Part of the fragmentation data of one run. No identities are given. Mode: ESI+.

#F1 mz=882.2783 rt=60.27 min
m=237.0788 h=100
m=239.0755 h=55
m=238.0795 h=45
m=240.0770 h=12
m=163.0601 h=6
m=311.0979 h=6
m=313.0946 h=5
m=241.0720 h=4
m=312.0992 h=4
m=223.0629 h=3
m=225.0588 h=3

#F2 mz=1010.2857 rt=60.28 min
m=355.1305 h=100
m=445.1773 h=71
m=429.1041 h=66
m=371.1519 h=54
m=281.0352 h=32
m=992.4667 h=31
m=341.1439 h=26
m=267.1216 h=17
m=519.2712 h=15
m=297.1582 h=15
m=728.5084 h=13
m=947.9924 h=13
m=727.6149 h=13
m=434.2354 h=12
m=265.1639 h=11
m=793.8798 h=10
m=251.2192 h=10
m=457.2787 h=10
m=433.3577 h=9
m=973.8309 h=9
m=747.8895 h=9
m=324.8909 h=8

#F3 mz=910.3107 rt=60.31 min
m=833.3392 h=100
m=649.5760 h=96
m=650.5657 h=43
m=892.6254 h=39
m=306.0077 h=34
m=850.7231 h=30
m=861.1564 h=28
m=832.0576 h=21
m=445.1418 h=16
m=614.3346 h=15
m=789.6147 h=13
m=283.0590 h=13
m=815.3087 h=12
m=506.5371 h=11
m=824.5997 h=11
m=774.5870 h=11
m=745.7878 h=11
m=520.5989 h=10
m=529.4512 h=10
m=891.6440 h=9
m=838.7310 h=9
m=742.9476 h=9

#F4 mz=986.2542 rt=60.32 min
m=357.0861 h=100
m=373.1188 h=85
m=355.0952 h=80
m=356.1321 h=72
m=447.2832 h=71
m=372.1399 h=69
m=431.2023 h=65
m=371.1340 h=59
m=446.2831 h=52
m=448.4260 h=51
m=523.1818 h=47
m=283.0467 h=46
m=521.2004 h=45
m=343.1363 h=44
m=358.0858 h=44
m=281.1747 h=39
m=341.0863 h=37
m=429.3192 h=36
m=282.1030 h=33
m=430.3895 h=33
m=449.2010 h=28
m=432.1413 h=27

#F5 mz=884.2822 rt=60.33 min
m=239.0756 h=100
m=237.0790 h=95
m=238.0796 h=63
m=240.0770 h=34
m=305.9803 h=22
m=241.0719 h=17
m=98.1375 h=8
m=313.0953 h=6
m=163.0601 h=5
m=797.5080 h=5
m=311.0972 h=4
m=314.0963 h=4
m=184.0728 h=4
m=312.0970 h=4
m=225.0590 h=3
m=165.0574 h=3
m=223.0647 h=3
m=315.0910 h=2
m=242.0751 h=2

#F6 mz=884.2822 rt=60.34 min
m=835.2498 h=100
m=834.5657 h=17
m=239.0152 h=7
m=237.0233 h=5
m=238.0118 h=4
m=835.9602 h=3
m=833.5081 h=3
m=239.9928 h=3

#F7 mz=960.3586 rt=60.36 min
m=943.7495 h=100
m=901.5950 h=54
m=942.9996 h=42
m=944.7944 h=42
m=829.5642 h=35
m=925.8555 h=24
m=929.5803 h=20
m=915.8029 h=20
m=810.7006 h=19
m=685.5408 h=18
m=859.0432 h=18
m=808.1597 h=17
m=801.5217 h=16
m=753.6586 h=15
m=821.8660 h=14
m=874.6737 h=14
m=455.4570 h=14
m=845.9928 h=14
m=902.8289 h=13
m=750.5775 h=13
m=663.5020 h=13
m=637.7001 h=13

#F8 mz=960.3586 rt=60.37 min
m=942.8125 h=100
m=941.9281 h=50
m=587.7484 h=31
m=822.6494 h=31
m=728.6139 h=30
m=844.6019 h=28
m=542.4082 h=26
m=812.7156 h=24
m=423.2840 h=24
m=861.6149 h=22
m=879.6005 h=21
m=865.8281 h=20
m=841.5636 h=20
m=628.5033 h=20
m=732.7279 h=20
m=916.9135 h=19
m=641.8978 h=19
m=848.4563 h=18
m=899.5699 h=18
m=928.2474 h=18
m=589.8699 h=18
m=898.0712 h=18

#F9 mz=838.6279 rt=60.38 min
m=653.6155 h=100
m=184.0234 h=77
m=778.6428 h=40
m=779.6335 h=18
m=654.6266 h=6
m=652.6402 h=6
m=791.6007 h=5
m=780.6711 h=5
m=756.6898 h=4
m=777.6742 h=4
m=651.6101 h=3
m=761.6321 h=2

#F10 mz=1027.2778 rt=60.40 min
m=1010.1482 h=100
m=1011.0350 h=84
m=1009.0088 h=78
m=966.9578 h=56
m=745.4684 h=51
m=765.7338 h=42
m=429.2621 h=42
m=743.4933 h=34
m=968.3860 h=34
m=430.1537 h=33
m=985.9833 h=32
m=798.6335 h=31
m=529.6228 h=31
m=714.8589 h=30
m=922.0415 h=29
m=551.4724 h=29
m=830.0042 h=28
m=835.6448 h=27
m=445.4150 h=26
m=894.4059 h=26
m=886.6385 h=26
m=609.4852 h=26

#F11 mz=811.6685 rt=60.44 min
m=751.6252 h=100
m=184.0559 h=85
m=752.5792 h=84
m=793.7352 h=19
m=627.6002 h=15
m=628.5963 h=13
m=750.9669 h=3

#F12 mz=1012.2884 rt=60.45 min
m=355.2167 h=100
m=429.1501 h=92
m=994.1157 h=80
m=371.1539 h=58
m=445.1704 h=55
m=519.2004 h=43
m=356.2531 h=41
m=963.3708 h=37
m=326.0483 h=36
m=281.1537 h=34
m=343.0641 h=33
m=766.4584 h=31
m=951.8772 h=29
m=372.2872 h=29
m=962.4211 h=28
m=341.1330 h=27
m=732.7661 h=26
m=503.1898 h=26
m=446.2298 h=26
m=297.1385 h=25
m=447.1804 h=22
m=430.0513 h=21

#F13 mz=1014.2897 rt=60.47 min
m=995.8239 h=100
m=810.7573 h=82
m=357.0268 h=65
m=996.7523 h=61
m=343.0033 h=59
m=447.3109 h=58
m=373.1466 h=55
m=282.0933 h=54
m=953.9219 h=46
m=371.1076 h=45
m=523.1924 h=41
m=445.1044 h=41
m=372.2751 h=38
m=521.4712 h=37
m=281.2025 h=34
m=429.1132 h=31
m=341.0792 h=31
m=355.0257 h=30
m=430.1663 h=29
m=969.9058 h=29
m=784.8579 h=28
m=533.3352 h=26

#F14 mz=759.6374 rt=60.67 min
m=184.0043 h=100
m=741.6674 h=17
m=618.6229 h=16
m=661.5651 h=11
m=700.6393 h=4
m=185.0821 h=3
m=392.2826 h=3
m=491.2886 h=2
m=617.9799 h=2
m=281.1357 h=2
m=504.1992 h=2

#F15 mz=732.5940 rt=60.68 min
m=591.6121 h=100
m=184.0257 h=38
m=393.2993 h=15
m=394.2960 h=10
m=365.2394 h=10
m=714.6534 h=10
m=392.3060 h=9
m=364.2400 h=7
m=366.2737 h=5
m=592.3044 h=4
m=340.3040 h=4
m=368.3047 h=3
m=369.3343 h=2
m=339.3088 h=2
m=341.3464 h=2

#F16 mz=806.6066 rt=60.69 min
m=446.3633 h=100
m=665.6971 h=89
m=420.3536 h=82
m=392.3102 h=45
m=788.6949 h=37
m=387.3062 h=29
m=415.3400 h=19
m=184.0447 h=15
m=390.3186 h=15
m=361.2697 h=14
m=421.3361 h=13
m=762.6179 h=12
m=418.3284 h=11
m=747.6000 h=8
m=763.6492 h=8
m=422.3539 h=7
m=417.3515 h=6
m=389.3647 h=5
m=386.3099 h=4
m=757.3296 h=3
m=787.9368 h=3
m=746.5878 h=3

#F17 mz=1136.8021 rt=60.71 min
m=1118.8280 h=100
m=632.7650 h=20
m=974.8177 h=12
m=956.8015 h=8
m=650.7126 h=5
m=638.4749 h=4
m=812.8998 h=4
m=794.7291 h=3
m=811.8259 h=3
m=1100.6500 h=3
m=655.2590 h=3
m=731.1804 h=3
m=530.5039 h=3
m=1077.1467 h=3
m=797.6981 h=3
m=808.8143 h=3
m=810.7124 h=3
m=1119.8785 h=2
m=703.6887 h=2
m=640.1819 h=2
m=639.2617 h=2
m=1060.8810 h=2

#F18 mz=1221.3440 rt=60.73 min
m=1186.2831 h=100
m=429.1361 h=24
m=1170.1022 h=11
m=1188.9015 h=10
m=1147.6304 h=10
m=832.5652 h=9
m=835.7312 h=8
m=342.1788 h=8
m=1184.7358 h=6
m=682.1740 h=6
m=250.9839 h=6
m=356.0981 h=5
m=341.0226 h=4
m=831.7196 h=3
m=355.2385 h=3

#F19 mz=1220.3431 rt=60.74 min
m=1185.4537 h=100
m=1184.7115 h=24
m=429.1186 h=22
m=281.0687 h=19
m=355.1639 h=16
m=1168.8522 h=16
m=1220.3480 h=10
m=445.1618 h=7
m=1202.0527 h=7
m=1203.3558 h=6
m=503.2427 h=6
m=371.0706 h=5
m=689.5673 h=5
m=1183.7130 h=5
m=1111.4585 h=4
m=601.6033 h=4
m=341.1245 h=3
m=1169.4633 h=3
m=444.4075 h=3

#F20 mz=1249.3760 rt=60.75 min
m=354.9672 h=100
m=281.0735 h=68
m=430.1018 h=63
m=282.0370 h=61
m=503.2224 h=59
m=445.1464 h=50
m=447.2694 h=47
m=429.1387 h=46
m=504.2168 h=42
m=505.1774 h=37
m=431.0358 h=34
m=357.1104 h=30
m=948.1313 h=28
m=264.9796 h=22
m=371.0160 h=22
m=327.2003 h=21
m=417.1075 h=19
m=343.3174 h=19
m=1187.3278 h=18
m=1205.0063 h=16
m=325.2412 h=15
m=268.9427 h=14

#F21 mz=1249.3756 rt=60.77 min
m=355.1310 h=100
m=1186.3123 h=79
m=429.1683 h=72
m=503.1329 h=31
m=504.1789 h=23
m=430.1844 h=22
m=342.0352 h=21
m=280.9949 h=20
m=324.7614 h=18
m=341.0335 h=17
m=963.3678 h=13
m=442.9651 h=11
m=964.7173 h=10
m=446.1933 h=10
m=521.4752 h=9
m=356.0376 h=9
m=445.1604 h=9
m=1185.0725 h=8
m=372.0482 h=8
m=295.9797 h=8
m=519.3060 h=7
m=250.0847 h=6

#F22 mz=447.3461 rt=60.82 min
m=289.0433 h=100
m=141.0549 h=67
m=307.1422 h=31
m=431.0953 h=16
m=99.0723 h=15
m=148.9460 h=5

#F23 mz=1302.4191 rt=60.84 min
m=996.9838 h=100
m=1285.5970 h=54
m=1287.0702 h=28
m=997.7937 h=19
m=1043.0699 h=18
m=1069.8665 h=18
m=984.3569 h=16
m=979.2104 h=15
m=1055.8184 h=13
m=998.6901 h=12
m=908.2914 h=11
m=1012.7448 h=9
m=1268.4812 h=7
m=768.4696 h=5
m=1081.2426 h=5
m=935.8197 h=5
m=1041.7557 h=5
m=1023.8898 h=5

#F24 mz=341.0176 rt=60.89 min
m=324.9818 h=100
m=285.2823 h=29
m=267.3125 h=18
m=323.1926 h=13
m=322.2259 h=7
m=111.0674 h=6
m=123.0866 h=6
m=81.1168 h=6
m=281.1931 h=6
m=249.2684 h=6
m=109.1493 h=5
m=326.2724 h=5
m=137.0603 h=4
m=295.2393 h=4
m=299.0857 h=3
m=151.1882 h=3
m=265.2367 h=3
m=253.1750 h=2
m=165.1422 h=2

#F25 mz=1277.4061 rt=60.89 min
m=1261.0959 h=100
m=1218.1774 h=64
m=931.7292 h=58
m=1116.2020 h=58
m=1246.3014 h=48
m=970.9016 h=46
m=1260.0131 h=46
m=859.6630 h=39
m=1191.0746 h=39
m=1221.2900 h=39
m=857.7634 h=39
m=668.2271 h=38
m=869.6130 h=37
m=1159.8881 h=36
m=1124.0660 h=36
m=1234.0826 h=33
m=517.5858 h=31
m=646.3579 h=30
m=1219.1576 h=30
m=838.9335 h=28
m=384.9943 h=27
m=1130.3760 h=26

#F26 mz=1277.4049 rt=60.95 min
m=1259.3228 h=100
m=969.6028 h=93
m=1232.4106 h=80
m=1054.9114 h=74
m=627.8121 h=72
m=1218.4382 h=63
m=1019.9810 h=53
m=1257.5055 h=53
m=968.7902 h=49
m=1269.3591 h=47
m=1050.0753 h=42
m=970.4675 h=40
m=498.5121 h=37
m=972.3984 h=37
m=503.0830 h=36
m=722.7286 h=36
m=897.9650 h=35
m=552.1525 h=35
m=825.8672 h=35
m=1242.2106 h=35
m=651.4573 h=32
m=1158.7421 h=32

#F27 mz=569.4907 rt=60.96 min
m=285.1636 h=100
m=551.4614 h=99
m=267.1731 h=68
m=215.0839 h=27
m=552.4432 h=24
m=524.5089 h=15
m=211.1411 h=13
m=303.2524 h=11
m=509.4625 h=10
m=511.4142 h=9
m=163.0611 h=8
m=187.1284 h=8
m=506.4951 h=7
m=257.1801 h=7
m=191.1496 h=6
m=173.1434 h=6
m=213.1501 h=6
m=561.2390 h=5
m=513.5588 h=5
m=201.1892 h=5
m=527.5365 h=5
m=439.3466 h=5

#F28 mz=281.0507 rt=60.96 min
m=281.0511 h=100
m=265.0196 h=14
m=266.9987 h=3

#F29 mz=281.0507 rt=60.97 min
m=263.2249 h=100
m=235.1971 h=13
m=245.2013 h=9
m=221.2107 h=8
m=264.1943 h=8
m=239.1989 h=7
m=262.3188 h=7
m=207.1086 h=6
m=193.2159 h=4
m=253.2980 h=4
m=183.1581 h=4
m=149.0755 h=4
m=125.1101 h=4
m=151.0893 h=3
m=206.1329 h=3
m=155.1270 h=3
m=205.1497 h=3
m=147.0889 h=3
m=179.1192 h=3
m=244.2513 h=2
m=165.2079 h=2
m=197.0894 h=2

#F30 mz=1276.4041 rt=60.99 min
m=969.8362 h=100
m=968.6892 h=95
m=1259.0667 h=37
m=1258.3706 h=28
m=1230.2734 h=24
m=1217.2731 h=23
m=1260.4553 h=20
m=1218.9022 h=18
m=599.6700 h=17
m=429.1486 h=16
m=962.3909 h=15
m=1220.2457 h=15
m=940.7238 h=15
m=693.4741 h=14
m=1216.5123 h=13
m=1215.2101 h=13
m=769.1279 h=13
m=1186.2073 h=12
m=1134.9141 h=12
m=1188.0646 h=11
m=1217.9946 h=11
m=673.3958 h=11

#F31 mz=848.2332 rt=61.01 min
m=237.0015 h=100
m=311.0448 h=14
m=371.0545 h=13
m=445.0963 h=13
m=355.0200 h=13
m=429.0648 h=9
m=206.9778 h=9
m=459.1030 h=6
m=385.0376 h=6
m=340.9756 h=5
m=533.1215 h=5
m=788.6198 h=4
m=266.9399 h=3
m=707.6848 h=3
m=503.0755 h=2

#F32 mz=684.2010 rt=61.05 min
m=359.0284 h=100
m=341.0179 h=69
m=149.0448 h=55
m=285.0095 h=46
m=225.0428 h=45
m=221.0841 h=42
m=355.0697 h=30
m=299.0617 h=23
m=239.0948 h=21
m=281.0511 h=18
m=400.9845 h=16
m=167.0553 h=12
m=324.9864 h=10
m=418.9953 h=9
m=266.9988 h=8
m=223.0633 h=8
m=147.0655 h=5
m=207.0317 h=4
m=342.9969 h=4
m=429.0894 h=4
m=209.0112 h=4
m=266.2852 h=4

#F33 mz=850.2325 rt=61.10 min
m=237.0790 h=100
m=238.0794 h=26
m=239.0756 h=21
m=311.0979 h=4
m=223.0637 h=4
m=355.0687 h=3

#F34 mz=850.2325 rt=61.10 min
m=237.0529 h=100
m=238.0402 h=34
m=239.0686 h=30
m=311.0909 h=11
m=207.0265 h=10
m=371.1054 h=10
m=447.1412 h=10
m=431.1711 h=9
m=445.2206 h=8
m=373.1235 h=7
m=355.0912 h=7
m=313.1587 h=7
m=357.1206 h=7
m=461.1729 h=6
m=446.0898 h=6
m=312.0912 h=6
m=429.1945 h=6
m=372.1261 h=5
m=385.0590 h=5
m=430.2401 h=5
m=356.0759 h=4
m=341.0242 h=4

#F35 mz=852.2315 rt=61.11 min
m=237.0789 h=100
m=239.0756 h=56
m=238.0796 h=42
m=240.0769 h=11
m=184.0732 h=7
m=223.0634 h=6
m=241.0718 h=5
m=225.0592 h=4
m=224.0621 h=3
m=313.0966 h=3
m=163.0598 h=3

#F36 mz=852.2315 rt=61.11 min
m=237.0366 h=100
m=239.0111 h=76
m=238.0373 h=63
m=239.9813 h=19
m=447.0967 h=15
m=373.1163 h=15
m=313.1591 h=12
m=357.1472 h=12
m=207.0170 h=10
m=792.6797 h=9
m=431.0927 h=9
m=311.1475 h=9
m=355.1464 h=9
m=241.1103 h=9
m=208.9856 h=8
m=461.0991 h=7
m=793.6848 h=7
m=449.1405 h=7
m=208.0982 h=7
m=446.2064 h=7
m=343.1054 h=6
m=374.1406 h=6

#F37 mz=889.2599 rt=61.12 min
m=829.6172 h=100
m=870.7556 h=41
m=830.6621 h=38
m=807.7111 h=35
m=801.4695 h=31
m=828.8044 h=29
m=804.5894 h=27
m=802.5442 h=26
m=826.0090 h=25
m=871.7269 h=23
m=703.6877 h=20
m=854.0325 h=17
m=705.8120 h=17
m=873.4338 h=16
m=831.7577 h=14
m=844.7109 h=14
m=742.8669 h=14
m=815.8868 h=13
m=704.6343 h=13
m=591.4338 h=11
m=816.6499 h=10
m=843.7467 h=10

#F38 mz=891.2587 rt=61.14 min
m=184.0015 h=100
m=706.7524 h=37
m=833.6982 h=32
m=831.6857 h=22
m=809.6283 h=20
m=873.8696 h=19
m=802.7283 h=15
m=872.9961 h=14
m=803.5729 h=13
m=684.8793 h=13
m=208.0286 h=13
m=607.4598 h=11
m=728.7803 h=11
m=184.9518 h=10
m=847.8008 h=10
m=563.3598 h=10
m=828.0798 h=10
m=845.9265 h=9
m=855.8318 h=9
m=705.7567 h=7
m=874.5522 h=7
m=619.3572 h=7

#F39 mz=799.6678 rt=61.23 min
m=184.0202 h=100
m=781.7113 h=21
m=658.6177 h=11
m=740.5814 h=2
m=756.6324 h=2

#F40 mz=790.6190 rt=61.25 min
m=183.9754 h=100
m=184.9467 h=27
m=605.5769 h=22
m=649.5734 h=10
m=185.9714 h=10
m=747.6176 h=9

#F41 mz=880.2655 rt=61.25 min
m=237.0790 h=100
m=238.0795 h=27
m=793.4736 h=27
m=239.0756 h=22
m=184.0732 h=13
m=311.0984 h=11
m=313.0953 h=4
m=163.0600 h=4
m=223.0641 h=3
m=312.0982 h=3
m=509.2079 h=2
m=465.2346 h=2

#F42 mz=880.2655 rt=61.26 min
m=831.2589 h=100
m=793.6178 h=17
m=237.0061 h=12
m=830.6038 h=11
m=821.6792 h=6
m=820.7117 h=4
m=238.0281 h=4
m=238.9778 h=3
m=862.7307 h=3
m=311.0792 h=3
m=795.6870 h=3
m=792.7274 h=2
m=609.3127 h=2
m=822.7855 h=2
m=829.6554 h=2
m=861.7391 h=2
m=832.1205 h=2

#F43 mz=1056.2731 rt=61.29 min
m=371.0428 h=100
m=355.0678 h=88
m=445.0781 h=76
m=429.1148 h=54
m=341.0302 h=41
m=266.9523 h=40
m=281.1064 h=32
m=519.1863 h=19
m=325.0697 h=13
m=1038.0708 h=12
m=503.2018 h=10
m=250.9031 h=9
m=1039.1477 h=7
m=995.9365 h=5
m=357.0815 h=5
m=249.0535 h=4
m=373.1372 h=4
m=265.0512 h=3
m=431.0717 h=3
m=359.1765 h=3
m=222.9892 h=3
m=269.0272 h=3

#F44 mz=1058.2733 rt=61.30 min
m=355.1556 h=100
m=371.0613 h=99
m=357.1223 h=63
m=445.1138 h=55
m=356.0457 h=54
m=372.1073 h=51
m=446.1344 h=48
m=281.1125 h=47
m=429.1122 h=45
m=447.2297 h=42
m=341.0701 h=41
m=343.0728 h=33
m=282.9850 h=28
m=431.1408 h=27
m=430.1337 h=27
m=373.1018 h=25
m=325.0685 h=23
m=1040.0730 h=21
m=266.9265 h=20
m=1040.9915 h=17
m=282.1511 h=17
m=342.0544 h=16

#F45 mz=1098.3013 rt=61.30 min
m=1081.0725 h=100
m=811.6522 h=55
m=1038.6727 h=53
m=1025.0637 h=44
m=1041.0553 h=41
m=810.6555 h=39
m=968.9651 h=37
m=705.7162 h=34
m=969.7710 h=33
m=501.3515 h=32
m=1082.9862 h=32
m=1039.9568 h=31
m=800.4839 h=31
m=739.9406 h=31
m=965.8328 h=29
m=652.7887 h=28
m=734.4990 h=28
m=837.7515 h=28
m=461.2663 h=28
m=1021.7427 h=28
m=1062.9822 h=27
m=847.6600 h=27

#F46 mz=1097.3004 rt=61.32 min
m=1079.0237 h=100
m=1079.9708 h=42
m=1038.4868 h=32
m=1007.8439 h=29
m=1037.3423 h=27
m=1080.8167 h=22
m=811.7795 h=20
m=835.7827 h=18
m=810.8279 h=18
m=964.2114 h=17
m=1010.0054 h=14
m=854.1156 h=14
m=1061.5410 h=14
m=518.2576 h=13
m=750.5658 h=12
m=931.9436 h=12
m=741.7594 h=12
m=879.9641 h=12
m=776.7828 h=12
m=912.2446 h=11
m=927.2153 h=11
m=1021.0156 h=10

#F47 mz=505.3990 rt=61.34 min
m=487.4526 h=100
m=282.9633 h=63
m=281.0024 h=51
m=460.2365 h=46
m=417.1121 h=44
m=488.3451 h=33
m=281.9941 h=27
m=445.4237 h=20
m=489.0678 h=19
m=447.1885 h=18
m=469.4525 h=17
m=343.0281 h=16
m=496.9920 h=13
m=459.3932 h=11
m=221.0452 h=10
m=486.8276 h=10
m=407.7939 h=9
m=333.2967 h=9
m=375.3151 h=9
m=415.0312 h=8
m=416.0761 h=7
m=419.3531 h=6

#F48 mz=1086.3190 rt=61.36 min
m=1038.3419 h=100
m=355.1176 h=61
m=1052.2784 h=52
m=429.0668 h=29
m=356.1102 h=23
m=503.1588 h=23
m=504.1752 h=20
m=1037.2162 h=18
m=282.0334 h=17
m=430.0949 h=17
m=281.0107 h=11
m=577.1049 h=9
m=267.0154 h=9
m=341.0908 h=7
m=1021.9702 h=7
m=371.0766 h=6
m=446.0885 h=6
m=341.9439 h=6
m=578.1055 h=6
m=445.0451 h=6
m=372.1329 h=5
m=1036.0978 h=5

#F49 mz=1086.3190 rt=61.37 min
m=1037.3282 h=100
m=355.0114 h=61
m=429.0762 h=39
m=503.1317 h=36
m=1051.2521 h=32
m=281.0836 h=25
m=1036.2865 h=23
m=341.0657 h=13
m=371.1290 h=12
m=445.0846 h=11
m=577.1599 h=11
m=266.9461 h=7
m=519.2090 h=6
m=799.1124 h=6
m=1021.0502 h=5
m=415.0341 h=4
m=1023.9747 h=3
m=342.0475 h=3
m=1027.9810 h=3
m=325.2145 h=2
m=265.0337 h=2
m=1068.0901 h=2

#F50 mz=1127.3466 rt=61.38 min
m=1111.5959 h=100
m=295.1548 h=84
m=1085.0288 h=71
m=504.4821 h=54
m=1028.7845 h=49
m=551.3340 h=48
m=1012.7864 h=45
m=699.2032 h=43
m=1040.0131 h=43
m=860.8440 h=41
m=920.4366 h=37
m=1109.9581 h=36
m=796.7692 h=35
m=1044.0350 h=34
m=898.8419 h=32
m=657.5231 h=31
m=565.0803 h=29
m=940.0338 h=29
m=355.2683 h=28
m=542.6855 h=28
m=979.4331 h=28
m=1052.9122 h=28

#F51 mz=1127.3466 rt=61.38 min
m=1109.1720 h=100
m=1091.9714 h=79
m=1065.0967 h=74
m=994.9425 h=48
m=1052.5332 h=46
m=833.9545 h=45
m=955.8280 h=43
m=640.7325 h=43
m=776.6030 h=43
m=888.1603 h=42
m=1010.1381 h=40
m=920.7992 h=38
m=1067.9266 h=38
m=835.6267 h=37
m=743.2430 h=36
m=713.9843 h=35
m=1066.9431 h=35
m=813.8770 h=34
m=838.8022 h=34
m=930.1128 h=34
m=804.7959 h=33
m=500.1971 h=33

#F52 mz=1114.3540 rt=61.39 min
m=355.0493 h=100
m=429.0144 h=69
m=356.0769 h=64
m=1038.3445 h=63
m=503.0847 h=50
m=504.0928 h=36
m=281.0002 h=35
m=1052.2589 h=35
m=430.0426 h=33
m=371.0847 h=21
m=341.0546 h=20
m=445.1276 h=20
m=282.0984 h=19
m=267.0047 h=18
m=341.9937 h=13
m=577.2224 h=10
m=1037.6698 h=9
m=446.1193 h=9
m=250.9186 h=8
m=1022.2063 h=7
m=267.9657 h=7
m=578.1160 h=7

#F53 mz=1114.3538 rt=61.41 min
m=355.0450 h=100
m=429.1539 h=61
m=503.1556 h=44
m=1037.3031 h=40
m=281.0273 h=32
m=341.0280 h=26
m=1051.2643 h=25
m=445.1569 h=20
m=577.1965 h=14
m=267.0257 h=14
m=371.1544 h=11
m=519.1904 h=7
m=1021.3228 h=6
m=1036.6548 h=4
m=829.5222 h=4
m=1012.7579 h=4
m=1068.8033 h=4
m=1069.8459 h=3
m=1096.1782 h=3
m=815.2781 h=3
m=1054.5776 h=3
m=249.0127 h=3

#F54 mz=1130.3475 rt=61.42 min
m=592.5325 h=100
m=593.4252 h=71
m=891.1816 h=58
m=269.1181 h=50
m=965.7350 h=50
m=801.8768 h=43
m=410.3518 h=40
m=968.7886 h=39
m=810.6199 h=38
m=1071.1494 h=36
m=431.2682 h=27
m=836.8212 h=26
m=296.8554 h=26
m=863.2069 h=25
m=682.4502 h=22
m=785.1672 h=20
m=1094.1638 h=20
m=637.3807 h=17
m=653.2755 h=17
m=321.9041 h=16
m=746.6937 h=16
m=492.2626 h=13

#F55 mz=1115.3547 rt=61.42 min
m=1040.3066 h=100
m=1054.3508 h=98
m=357.0475 h=78
m=355.0303 h=72
m=356.1067 h=71
m=431.1143 h=60
m=505.2158 h=58
m=504.1510 h=57
m=429.0954 h=53
m=503.1410 h=40
m=506.1833 h=34
m=358.1183 h=33
m=432.1184 h=28
m=430.1264 h=27
m=281.0937 h=27
m=284.0817 h=23
m=1023.3453 h=22
m=267.0606 h=21
m=580.1810 h=18
m=343.1873 h=18
m=578.1986 h=17
m=447.0116 h=13

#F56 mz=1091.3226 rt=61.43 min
m=1042.3088 h=100
m=1056.4362 h=35
m=1041.6383 h=32
m=431.1392 h=18
m=357.0523 h=18
m=355.1077 h=18
m=505.2677 h=14
m=358.0899 h=14
m=356.1500 h=14
m=506.1369 h=13
m=430.2224 h=11
m=504.0374 h=10
m=1040.4319 h=8
m=432.1342 h=8
m=359.0740 h=7
m=283.0511 h=6
m=508.2535 h=6
m=447.2283 h=6
m=580.1313 h=6
m=507.2657 h=6
m=429.2297 h=5
m=281.1252 h=5

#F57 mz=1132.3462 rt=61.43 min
m=971.0474 h=100
m=503.3076 h=97
m=641.1877 h=89
m=992.7607 h=82
m=431.8276 h=81
m=646.9633 h=77
m=1071.6796 h=74
m=700.7036 h=67
m=784.8298 h=67
m=697.1986 h=64
m=1115.0923 h=63
m=890.9066 h=55
m=351.2387 h=55
m=683.1058 h=51
m=541.1910 h=48
m=753.8965 h=45
m=832.7526 h=44
m=1114.3231 h=41
m=652.4398 h=37
m=841.2782 h=37
m=1075.9065 h=36
m=357.1917 h=36

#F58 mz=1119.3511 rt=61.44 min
m=632.7229 h=100
m=1042.2306 h=79
m=355.1578 h=58
m=431.1279 h=53
m=505.0945 h=42
m=357.0590 h=42
m=507.1522 h=38
m=614.7152 h=37
m=356.1582 h=30
m=430.1495 h=29
m=506.1218 h=28
m=429.1809 h=28
m=283.0579 h=25
m=1056.5840 h=23
m=432.1682 h=22
m=633.6494 h=21
m=281.0550 h=17
m=504.2661 h=17
m=503.1959 h=14
m=615.6818 h=14
m=282.1546 h=13
m=373.1823 h=13

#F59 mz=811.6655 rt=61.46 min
m=751.6327 h=100
m=752.5840 h=82
m=184.0446 h=74
m=793.6918 h=14
m=627.6188 h=13
m=628.6234 h=11
m=753.3472 h=4
m=750.9413 h=4

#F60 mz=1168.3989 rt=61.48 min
m=1151.9119 h=100
m=1110.2106 h=59
m=835.6178 h=47
m=1136.9498 h=46
m=536.2928 h=43
m=886.9556 h=41
m=641.4570 h=38
m=651.4575 h=38
m=1151.0828 h=35
m=689.7464 h=34
m=1013.5715 h=34
m=720.2194 h=31
m=625.8801 h=31
m=586.5276 h=31
m=869.6936 h=31
m=1038.1282 h=30
m=402.0284 h=30
m=729.5840 h=28
m=1153.2306 h=27
m=839.9319 h=27
m=752.4346 h=26
m=990.8396 h=25

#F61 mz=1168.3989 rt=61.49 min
m=1151.7760 h=100
m=1107.7360 h=73
m=1068.8290 h=61
m=1149.9845 h=54
m=1139.8849 h=48
m=777.6942 h=44
m=1124.3080 h=42
m=586.2992 h=37
m=776.8578 h=37
m=912.1638 h=36
m=487.3821 h=36
m=1012.4534 h=35
m=818.8610 h=34
m=371.1690 h=32
m=716.6796 h=31
m=1109.9478 h=30
m=835.6486 h=30
m=544.1772 h=27
m=784.8705 h=27
m=1070.2878 h=26
m=873.0521 h=26
m=1011.6991 h=26

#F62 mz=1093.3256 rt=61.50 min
m=1093.3430 h=100
m=1092.4645 h=99

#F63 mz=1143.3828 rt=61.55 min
m=1126.1331 h=100
m=1127.1147 h=60
m=1099.4106 h=59
m=935.8182 h=50
m=810.9271 h=48
m=863.4750 h=44
m=625.1207 h=44
m=1056.2175 h=41
m=1068.0286 h=38
m=809.7401 h=37
m=1051.1663 h=37
m=956.2104 h=36
m=757.9562 h=33
m=544.8329 h=31
m=771.8956 h=30
m=623.6552 h=30
m=1109.4930 h=30
m=881.6375 h=29
m=827.6404 h=28
m=1086.0193 h=28
m=1084.9186 h=27
m=926.0610 h=27

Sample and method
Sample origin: Mus musculus
Acquired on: LTQ Orbitrap Velos Pro
This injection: treatment: mock inoculation (PBS); material: lung; method: lipidomics LC-MS/MS positive mode, LTQ Orbitrap Velos Pro; time: 7 days
Study: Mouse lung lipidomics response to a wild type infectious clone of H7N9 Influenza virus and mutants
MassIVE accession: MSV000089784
